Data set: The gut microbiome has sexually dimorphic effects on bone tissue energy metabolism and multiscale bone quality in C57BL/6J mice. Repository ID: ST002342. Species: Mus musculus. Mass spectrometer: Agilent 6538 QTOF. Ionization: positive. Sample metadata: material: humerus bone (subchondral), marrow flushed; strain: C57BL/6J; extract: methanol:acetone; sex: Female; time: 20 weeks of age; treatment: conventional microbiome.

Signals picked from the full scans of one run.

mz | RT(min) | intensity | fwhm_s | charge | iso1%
103.053 | 4.36 | 2.5e4 | 18 | - | -
166.083 | 4.36 | 1.2e4 | 18 | - | -
696.429 | 4.36 | 8.9e3 | 8 | 1 | 38
724.459 | 4.36 | 8.7e3 | 5 | 1 | 48
119.048 | 4.36 | 8.2e3 | 25 | - | -
107.045 | 4.36 | 6.6e3 | 16 | - | -
701.385 | 4.38 | 4.0e4 | 10 | 1 | 33
136.074 | 4.38 | 3.7e4 | 25 | - | -
376.221 | 4.38 | 3.3e4 | 20 | - | -
362.189 | 4.38 | 2.2e4 | 10 | - | -
123.042 | 4.38 | 1.6e4 | 27 | - | -
165.050 | 4.38 | 1.5e4 | 26 | - | -
662.366 | 4.38 | 1.2e4 | 11 | 2 | 77
362.685 | 4.38 | 9.1e3 | 8 | - | -
398.270 | 4.40 | 1.1e4 | 20 | - | -
182.075 | 4.40 | 9.5e3 | 22 | - | -
654.379 | 4.40 | 9.1e3 | 10 | 2 | 56
169.983 | 4.43 | 1.0e5 | 25 | - | -
316.980 | 4.43 | 1.5e4 | 15 | - | -
148.000 | 4.43 | 1.3e4 | 15 | - | -
332.953 | 4.43 | 1.0e4 | 15 | - | -
172.130 | 4.43 | 7.3e3 | 12 | - | -
185.958 | 4.45 | 3.6e4 | 37 | - | -
126.019 | 4.45 | 2.5e4 | 16 | - | -
154.056 | 4.45 | 1.4e4 | 10 | - | -
376.187 | 4.45 | 1.1e4 | 20 | - | -
652.397 | 4.45 | 8.3e3 | 8 | - | -
738.455 | 4.45 | 6.9e3 | 11 | 2 | 86
660.380 | 4.45 | 6.6e3 | 10 | 2 | 74
170.028 | 4.47 | 1.7e4 | 10 | - | -
464.278 | 4.47 | 9.4e3 | 14 | - | -
730.463 | 4.47 | 5.8e3 | 8 | 2 | 103
171.979 | 4.50 | 6.6e3 | 23 | - | -
137.106 | 4.54 | 1.3e4 | 131 | - | -
261.128 | 4.54 | 7.0e3 | 65 | - | -
684.376 | 4.54 | 6.2e3 | 10 | 2 | 89
676.393 | 4.56 | 9.5e3 | 11 | 2 | 71
585.369 | 4.59 | 5.9e3 | 7 | - | -
761.388 | 4.61 | 1.2e4 | 10 | 1 | 33
392.186 | 4.61 | 9.8e3 | 7 | - | -
347.287 | 4.61 | 7.8e3 | 10 | - | -
384.196 | 4.63 | 4.9e4 | 7 | 2 | 39
387.277 | 4.63 | 3.7e4 | 12 | 1 | 19
745.408 | 4.63 | 3.3e4 | 10 | 1 | 35
365.293 | 4.65 | 4.3e4 | 10 | 1 | 22
174.143 | 4.65 | 1.0e4 | 19 | - | -
752.480 | 4.65 | 7.8e3 | 10 | 2 | 61
114.891 | 4.65 | 6.9e3 | 33 | - | -
485.351 | 4.68 | 1.2e4 | 12 | 1 | 35
521.331 | 4.68 | 5.9e3 | 11 | - | -
128.140 | 4.72 | 7.6e3 | 54 | - | -
698.404 | 4.75 | 6.6e3 | 11 | 2 | 82
139.117 | 4.75 | 6.1e3 | 54 | - | -
124.082 | 4.79 | 1.4e6 | 22 | - | -
790.527 | 4.79 | 6.6e3 | 8 | 1 | 49
724.516 | 4.79 | 6.6e3 | 8 | - | -
764.510 | 4.81 | 8.1e3 | 8 | 1 | 44
792.543 | 4.81 | 6.9e3 | 8 | 1 | 43
192.155 | 4.86 | 1.1e4 | 50 | - | -
805.411 | 4.86 | 7.1e3 | 10 | - | -
774.495 | 4.86 | 6.4e3 | 11 | 2 | 90
406.214 | 4.88 | 5.5e4 | 8 | 2 | 43
789.433 | 4.88 | 2.4e4 | 8 | 1 | 41
414.195 | 4.88 | 9.0e3 | 10 | - | -
461.263 | 4.88 | 5.9e3 | 30 | - | -
166.128 | 4.90 | 1.1e4 | 37 | - | -
139.104 | 4.95 | 1.2e4 | 41 | - | -
124.191 | 4.95 | 8.7e3 | 89 | 3 | 28
214.003 | 4.95 | 7.1e3 | 30 | - | -
152.115 | 5.00 | 1.5e4 | 98 | - | -
124.086 | 5.02 | 1.6e6 | 16 | - | -
138.101 | 5.06 | 1.2e5 | 104 | - | -
125.087 | 5.09 | 1.3e5 | 98 | - | -
460.262 | 5.09 | 1.1e4 | 53 | - | -
150.012 | 5.09 | 1.1e4 | 26 | - | -
428.227 | 5.11 | 3.8e4 | 8 | 2 | 40
833.464 | 5.11 | 1.6e4 | 10 | 1 | 38
436.209 | 5.11 | 6.9e3 | 5 | 2 | 46
849.434 | 5.11 | 5.9e3 | 8 | 1 | 53
116.069 | 5.18 | 2.3e4 | 14 | - | -
160.031 | 5.20 | 2.1e4 | 12 | - | -
343.287 | 5.27 | 8.7e3 | 10 | - | -
530.279 | 5.27 | 7.9e3 | 14 | 1 | 33
458.228 | 5.34 | 7.0e3 | 10 | 2 | 46
450.237 | 5.36 | 3.3e4 | 8 | 2 | 44
877.485 | 5.36 | 1.1e4 | 8 | 1 | 43
256.818 | 5.36 | 7.8e3 | 71 | - | -
254.821 | 5.36 | 5.8e3 | 61 | - | -
158.114 | 5.40 | 9.3e3 | 12 | - | -
144.099 | 5.45 | 2.1e4 | 12 | - | -
164.925 | 5.45 | 1.0e4 | 119 | - | -
191.038 | 5.49 | 1.8e4 | 34 | - | -
118.082 | 5.56 | 2.5e5 | 14 | 1 | 7
140.066 | 5.56 | 2.4e4 | 14 | - | -
460.270 | 5.56 | 9.0e3 | 12 | 1 | 37
130.048 | 5.56 | 6.1e3 | 33 | - | -
156.039 | 5.59 | 1.2e4 | 15 | - | -
466.326 | 5.59 | 8.5e3 | 16 | - | -
472.247 | 5.61 | 3.3e4 | 8 | 2 | 49
438.289 | 5.61 | 2.2e4 | 12 | 1 | 22
502.284 | 5.61 | 1.2e4 | 14 | 1 | 26
921.510 | 5.61 | 6.9e3 | 8 | 1 | 53
480.239 | 5.61 | 6.4e3 | 8 | - | -
548.264 | 5.61 | 6.2e3 | 14 | - | -
526.282 | 5.63 | 1.7e4 | 11 | 1 | 35
124.086 | 5.65 | 1.4e6 | 14 | - | -
504.297 | 5.68 | 1.1e4 | 12 | 1 | 27
480.300 | 5.68 | 7.9e3 | 11 | 1 | 41
482.314 | 5.72 | 2.7e4 | 12 | 1 | 24
139.104 | 5.72 | 9.3e3 | 22 | - | -
454.290 | 5.74 | 1.1e4 | 15 | 1 | 32
909.534 | 5.74 | 6.1e3 | 15 | 1 | 60
454.283 | 5.77 | 1.2e4 | 12 | 1 | 29
449.146 | 5.81 | 1.7e4 | 11 | 1 | 23
494.264 | 5.84 | 4.8e4 | 8 | 2 | 50
471.122 | 5.84 | 1.5e4 | 15 | 1 | 23
493.105 | 5.84 | 1.1e4 | 16 | 1 | 23
491.786 | 5.84 | 7.8e3 | 8 | 2 | 41
502.253 | 5.84 | 7.0e3 | 7 | 2 | 58
495.123 | 5.90 | 1.4e4 | 16 | 1 | 21
473.140 | 5.93 | 3.4e4 | 16 | 1 | 23
451.160 | 5.93 | 3.1e4 | 16 | - | -
452.158 | 5.93 | 6.8e3 | 14 | - | -
854.558 | 5.95 | 5.8e3 | 10 | 1 | 48
830.555 | 5.99 | 2.1e4 | 10 | 1 | 46
834.589 | 5.99 | 1.9e4 | 8 | 1 | 56
832.571 | 5.99 | 1.7e4 | 10 | 1 | 48
856.572 | 5.99 | 6.8e3 | 8 | 1 | 58
852.539 | 5.99 | 5.8e3 | 7 | - | -
806.556 | 6.02 | 1.0e5 | 8 | 1 | 52
828.542 | 6.02 | 3.1e4 | 8 | 1 | 55
810.591 | 6.02 | 2.1e4 | 10 | 1 | 44
139.104 | 6.02 | 7.1e3 | 60 | - | -
804.542 | 6.04 | 2.7e4 | 8 | 1 | 46
478.320 | 6.04 | 1.0e4 | 15 | 1 | 28
792.582 | 6.04 | 7.0e3 | 10 | 1 | 56
782.559 | 6.06 | 7.1e4 | 8 | 1 | 48
516.277 | 6.06 | 4.4e4 | 8 | 2 | 48
513.799 | 6.06 | 7.2e3 | 8 | - | -
524.265 | 6.06 | 6.1e3 | 10 | 2 | 47
784.574 | 6.08 | 2.5e4 | 11 | 1 | 38
768.583 | 6.08 | 1.3e4 | 7 | 1 | 47
786.592 | 6.11 | 1.9e4 | 7 | 1 | 42
758.560 | 6.13 | 7.5e4 | 7 | 1 | 46
760.572 | 6.13 | 4.4e4 | 8 | 1 | 40
780.546 | 6.13 | 2.5e4 | 10 | 1 | 53
744.582 | 6.15 | 1.1e4 | 7 | 1 | 47
135.923 | 6.15 | 1.1e4 | 78 | - | -
756.540 | 6.15 | 8.0e3 | 10 | 1 | 52
754.532 | 6.15 | 5.8e3 | 8 | - | -
732.542 | 6.18 | 1.7e4 | 7 | 1 | 49
734.557 | 6.18 | 1.1e4 | 7 | 1 | 36
746.596 | 6.18 | 6.5e3 | 10 | 1 | 54
147.087 | 6.20 | 8.0e3 | 155 | - | -
538.794 | 6.29 | 1.9e4 | 8 | - | -
535.811 | 6.29 | 7.9e3 | 7 | - | -
546.279 | 6.29 | 6.1e3 | 7 | 2 | 58
538.285 | 6.31 | 3.3e4 | 8 | 1 | 18
111.940 | 6.36 | 1.2e4 | 35 | - | -
133.928 | 6.40 | 1.6e4 | 83 | - | -
126.961 | 6.40 | 1.4e4 | 129 | - | -
107.965 | 6.43 | 1.3e4 | 65 | - | -
100.953 | 6.47 | 5.4e4 | 127 | - | -
560.300 | 6.52 | 2.8e4 | 8 | 2 | 63
557.825 | 6.52 | 6.2e3 | 8 | 2 | 68
120.907 | 6.56 | 6.1e3 | 84 | - | -
124.963 | 6.58 | 2.8e4 | 132 | - | -
102.951 | 6.63 | 9.0e3 | 124 | - | -
111.943 | 6.65 | 1.2e4 | 10 | - | -
111.940 | 6.70 | 1.1e4 | 87 | - | -
582.814 | 6.72 | 1.2e4 | 8 | 2 | 54
703.569 | 6.72 | 8.2e3 | 8 | - | -
278.074 | 6.77 | 7.3e3 | 23 | - | -
568.330 | 6.86 | 2.9e4 | 11 | 1 | 33
590.311 | 6.86 | 1.2e4 | 10 | 1 | 37
113.935 | 6.86 | 6.2e3 | 42 | - | -
604.326 | 6.92 | 1.5e4 | 7 | 2 | 62
137.962 | 6.92 | 8.0e3 | 174 | - | -
546.344 | 6.95 | 3.3e4 | 8 | - | -
110.005 | 6.95 | 6.7e3 | 53 | - | -
524.361 | 6.97 | 9.2e4 | 7 | 1 | 29
544.330 | 6.97 | 9.9e3 | 14 | - | -
118.907 | 6.97 | 8.8e3 | 89 | - | -
522.348 | 6.99 | 1.9e4 | 8 | 1 | 26
312.021 | 7.02 | 9.7e3 | 12 | - | -
496.331 | 7.04 | 1.9e5 | 7 | 1 | 27
104.104 | 7.04 | 6.1e4 | 12 | 1 | 6
518.318 | 7.04 | 6.1e4 | 7 | 1 | 26
267.642 | 7.04 | 9.2e3 | 7 | - | -
510.383 | 7.08 | 1.1e4 | 7 | - | -
114.955 | 7.08 | 9.2e3 | 154 | - | -
508.366 | 7.11 | 1.9e4 | 7 | 1 | 33
626.342 | 7.13 | 9.9e3 | 7 | 1 | 34
530.351 | 7.13 | 6.3e3 | 7 | - | -
482.353 | 7.17 | 4.9e4 | 7 | 1 | 23
504.336 | 7.17 | 1.4e4 | 7 | - | -
260.650 | 7.17 | 8.8e3 | 7 | - | -
115.960 | 7.20 | 6.3e3 | 76 | - | -
131.927 | 7.22 | 1.9e4 | 128 | - | -
648.352 | 7.33 | 6.5e3 | 8 | 2 | 61
111.943 | 7.47 | 7.8e3 | 11 | - | -
143.995 | 7.49 | 6.7e3 | 68 | - | -
204.884 | 7.56 | 6.1e3 | 106 | - | -
188.914 | 7.65 | 2.0e4 | 98 | - | -
231.905 | 7.65 | 6.7e3 | 84 | - | -
114.914 | 7.67 | 7.6e3 | 79 | - | -
214.915 | 7.72 | 1.5e4 | 78 | - | -
162.916 | 7.72 | 6.0e3 | 84 | - | -
230.884 | 7.74 | 1.2e4 | 102 | - | -
101.948 | 7.79 | 7.5e4 | 840 | - | -
138.097 | 7.81 | 3.1e4 | 10 | 1 | 10
113.961 | 7.95 | 1.3e4 | 206 | - | -
115.975 | 7.95 | 7.3e3 | 172 | - | -
238.997 | 7.95 | 6.9e3 | 19 | - | -
123.962 | 8.04 | 6.9e3 | 202 | - | -
120.968 | 8.13 | 6.1e3 | 20 | - | -
110.067 | 8.15 | 7.9e3 | 61 | - | -
115.960 | 8.15 | 5.8e3 | 10 | - | -
118.907 | 8.22 | 5.8e3 | 16 | - | -
122.961 | 8.33 | 8.4e4 | 267 | - | -
136.927 | 8.33 | 2.1e4 | 850 | - | -
109.940 | 8.36 | 8.2e4 | 257 | - | -
138.097 | 8.38 | 2.6e4 | 10 | - | -
120.964 | 8.40 | 6.1e3 | 15 | - | -
112.954 | 8.58 | 9.6e3 | 212 | - | -
138.097 | 8.79 | 2.6e4 | 67 | - | -
107.947 | 8.92 | 6.7e3 | 233 | - | -
118.919 | 9.01 | 2.1e4 | 849 | - | -
126.961 | 9.49 | 5.8e3 | 59 | - | -
138.097 | 10.33 | 1.8e4 | 23 | - | -
138.101 | 10.74 | 1.5e4 | 12 | - | -
138.097 | 10.85 | 1.5e4 | 12 | - | -
100.953 | 11.69 | 9.1e3 | 109 | - | -
156.887 | 11.76 | 7.8e3 | 415 | - | -
138.101 | 12.01 | 1.1e4 | 40 | - | -
138.097 | 12.42 | 1.2e4 | 26 | - | -
138.101 | 13.03 | 9.6e3 | 10 | - | -
138.097 | 13.12 | 9.3e3 | 14 | - | -
138.101 | 13.35 | 1.0e4 | 42 | - | -
124.082 | 13.46 | 1.2e5 | 11 | - | -
124.086 | 13.74 | 1.1e5 | 78 | - | -
138.101 | 14.37 | 7.3e3 | 14 | 1 | 14
138.097 | 14.44 | 8.5e3 | 27 | - | -
138.101 | 14.73 | 7.1e3 | 20 | - | -
124.082 | 14.98 | 8.8e4 | 14 | - | -
124.086 | 15.12 | 8.1e4 | 136 | - | -
138.101 | 15.17 | 6.8e3 | 15 | - | -
138.097 | 15.55 | 6.6e3 | 31 | - | -
138.101 | 15.73 | 6.2e3 | 26 | - | -
113.006 | 17.78 | 1.1e4 | 315 | - | -
120.964 | 18.12 | 6.5e3 | 26 | - | -
106.001 | 18.14 | 7.1e4 | 433 | - | -
140.956 | 18.41 | 9.5e3 | 264 | - | -
120.964 | 18.50 | 7.0e3 | 25 | - | -
131.999 | 18.59 | 2.3e4 | 279 | 1 | 8
141.953 | 18.80 | 8.3e3 | 84 | - | -
120.968 | 18.80 | 7.2e3 | 68 | - | -
181.981 | 18.80 | 6.6e3 | 263 | - | -
107.947 | 18.84 | 7.7e3 | 181 | - | -
104.005 | 18.87 | 3.4e4 | 281 | - | -
194.932 | 18.93 | 1.2e4 | 399 | - | -
110.941 | 18.93 | 6.7e3 | 136 | - | -
136.996 | 18.98 | 6.3e3 | 242 | - | -
120.964 | 19.00 | 7.6e3 | 20 | - | -
112.954 | 19.09 | 1.2e4 | 202 | - | -
122.961 | 19.12 | 9.9e4 | 212 | 1 | 8
131.927 | 19.12 | 8.3e3 | 206 | - | -
109.940 | 19.14 | 9.8e4 | 219 | - | -
122.946 | 19.16 | 6.1e3 | 242 | - | -
141.957 | 19.18 | 9.3e3 | 11 | - | -
115.956 | 19.21 | 9.4e3 | 188 | - | -
113.961 | 19.32 | 1.5e4 | 196 | - | -
134.891 | 19.34 | 5.9e3 | 187 | - | -
141.953 | 19.43 | 9.1e3 | 54 | - | -
120.964 | 19.43 | 6.5e3 | 11 | - | -
120.968 | 19.57 | 6.8e3 | 46 | - | -
100.928 | 20.09 | 7.7e3 | 195 | - | -
124.082 | 20.32 | 1.9e4 | 23 | - | -
124.086 | 20.39 | 1.8e4 | 31 | - | -
120.964 | 20.96 | 6.2e3 | 19 | - | -
141.953 | 20.98 | 7.0e3 | 46 | - | -
164.925 | 22.00 | 1.5e4 | 31 | - | -
107.965 | 22.14 | 4.2e4 | 27 | - | -
147.087 | 22.16 | 1.3e4 | 30 | - | -
124.082 | 22.18 | 1.7e6 | 29 | 1 | 8
166.128 | 22.20 | 2.0e4 | 29 | - | -
139.104 | 22.20 | 1.6e4 | 12 | - | -
138.097 | 22.23 | 2.0e5 | 26 | 1 | 10
124.214 | 22.23 | 6.9e3 | 14 | - | -
152.115 | 22.25 | 2.8e4 | 29 | 1 | 12
217.097 | 22.25 | 1.4e4 | 12 | - | -
305.154 | 22.25 | 5.7e3 | 30 | - | -
437.190 | 22.29 | 9.8e3 | 37 | - | -
243.936 | 22.43 | 1.1e4 | 50 | - | -
217.103 | 22.45 | 1.3e4 | 8 | 1 | 13
184.883 | 22.48 | 1.0e4 | 41 | - | -
284.326 | 22.54 | 1.8e4 | 61 | 1 | 22
137.106 | 22.70 | 1.8e4 | 127 | - | -
216.918 | 22.75 | 2.8e4 | 116 | - | -
217.097 | 22.84 | 1.2e4 | 29 | - | -
218.915 | 22.86 | 9.5e3 | 109 | - | -
336.918 | 22.91 | 8.2e3 | 38 | - | -
540.878 | 23.00 | 9.8e3 | 41 | - | -
472.898 | 23.00 | 8.2e3 | 108 | - | -
200.950 | 23.02 | 1.3e4 | 76 | - | -
404.912 | 23.02 | 8.1e3 | 99 | - | -
692.827 | 23.04 | 1.0e4 | 104 | - | -
420.882 | 23.04 | 1.0e4 | 113 | - | -
352.890 | 23.07 | 8.0e3 | 110 | - | -
139.104 | 23.11 | 6.8e3 | 30 | - | -
488.867 | 23.16 | 7.6e3 | 112 | - | -
702.859 | 23.20 | 1.3e4 | 7 | - | -
556.856 | 23.34 | 8.8e3 | 30 | - | -
760.812 | 23.36 | 9.3e3 | 94 | - | -
624.837 | 23.43 | 7.9e3 | 105 | - | -
139.100 | 23.45 | 7.0e3 | 18 | - | -
138.101 | 23.48 | 5.5e4 | 14 | - | -
336.918 | 23.50 | 8.1e3 | 27 | - | -
420.875 | 23.54 | 9.4e3 | 14 | - | -
828.802 | 23.54 | 8.2e3 | 91 | - | -
540.878 | 23.57 | 9.3e3 | 60 | - | -
556.848 | 23.59 | 8.5e3 | 19 | - | -
964.773 | 23.61 | 5.9e3 | 83 | - | -
702.850 | 23.63 | 2.0e4 | 35 | 1 | 14
608.866 | 23.66 | 1.2e4 | 104 | - | -
974.801 | 23.66 | 1.1e4 | 74 | - | -
676.854 | 23.66 | 8.7e3 | 102 | - | -
1042.790 | 23.66 | 7.7e3 | 78 | - | -
896.785 | 23.66 | 6.6e3 | 91 | - | -
838.824 | 23.68 | 1.8e4 | 84 | 1 | 17
1110.775 | 23.68 | 6.3e3 | 69 | - | -
744.839 | 23.70 | 7.1e3 | 83 | - | -
217.097 | 23.88 | 9.5e3 | 11 | - | -
556.856 | 23.88 | 7.0e3 | 57 | - | -
420.875 | 23.95 | 7.8e3 | 8 | - | -
540.887 | 24.07 | 6.0e3 | 35 | - | -
217.097 | 24.16 | 8.6e3 | 10 | - | -
162.992 | 24.56 | 6.9e3 | 11 | - | -
